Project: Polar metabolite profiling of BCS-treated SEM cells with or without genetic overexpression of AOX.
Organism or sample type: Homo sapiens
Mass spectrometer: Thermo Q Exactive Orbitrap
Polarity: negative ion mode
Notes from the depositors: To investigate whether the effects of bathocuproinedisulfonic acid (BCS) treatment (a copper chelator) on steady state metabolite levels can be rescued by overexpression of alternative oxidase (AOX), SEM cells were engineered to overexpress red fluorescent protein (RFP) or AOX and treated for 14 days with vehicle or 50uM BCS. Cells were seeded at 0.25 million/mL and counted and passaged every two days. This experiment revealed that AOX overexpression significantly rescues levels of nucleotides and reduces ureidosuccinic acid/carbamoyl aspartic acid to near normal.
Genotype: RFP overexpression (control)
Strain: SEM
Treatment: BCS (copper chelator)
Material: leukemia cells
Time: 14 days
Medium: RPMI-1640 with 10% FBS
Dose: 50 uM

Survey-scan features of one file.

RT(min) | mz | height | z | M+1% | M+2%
10.34 | 437.019 | 1.5e5 | - | - | -
10.34 | 161.036 | 1.0e5 | - | - | -
10.34 | 118.998 | 6.0e4 | - | - | -
10.37 | 121.029 | 8.2e5 | - | - | -
10.37 | 306.985 | 7.8e5 | - | - | -
10.37 | 257.981 | 4.3e5 | - | - | -
10.37 | 129.092 | 3.9e5 | - | - | -
10.37 | 228.996 | 3.5e5 | 1 | 9 | -
10.37 | 197.977 | 2.2e5 | - | - | -
10.37 | 95.980 | 2.2e5 | - | - | -
10.37 | 278.998 | 9.7e4 | - | - | -
10.37 | 172.142 | 8.7e4 | - | - | -
10.37 | 294.179 | 8.6e4 | - | - | -
10.37 | 155.108 | 8.4e4 | - | - | -
10.37 | 242.176 | 8.0e4 | - | - | -
10.37 | 197.974 | 7.3e4 | - | - | -
10.37 | 78.959 | 7.3e4 | - | - | -
10.37 | 439.034 | 6.8e4 | - | - | -
10.37 | 136.994 | 6.7e4 | - | - | -
10.37 | 225.150 | 6.4e4 | - | - | -
10.37 | 578.960 | 6.4e4 | - | - | -
10.37 | 223.134 | 6.2e4 | - | - | -
10.37 | 145.087 | 6.1e4 | - | - | -
10.37 | 81.046 | 6.1e4 | - | - | -
10.37 | 231.175 | 6.1e4 | - | - | -
10.37 | 92.025 | 6.0e4 | - | - | -
10.37 | 201.077 | 5.5e4 | - | - | -
10.39 | 131.071 | 9.3e4 | - | - | -
10.39 | 459.001 | 8.0e4 | - | - | -
10.39 | 231.027 | 7.4e4 | - | - | -
10.42 | 136.040 | 2.4e5 | - | - | -
10.42 | 138.014 | 6.5e4 | - | - | -
10.44 | 259.986 | 8.1e5 | - | - | -
10.44 | 503.054 | 6.5e5 | - | - | -
10.44 | 260.992 | 4.4e5 | - | - | -
10.44 | 375.038 | 3.2e5 | - | - | -
10.44 | 347.040 | 2.8e5 | 1 | 12 | -
10.44 | 426.936 | 2.5e5 | - | - | -
10.44 | 359.044 | 2.4e5 | - | - | -
10.44 | 427.054 | 2.1e5 | - | - | -
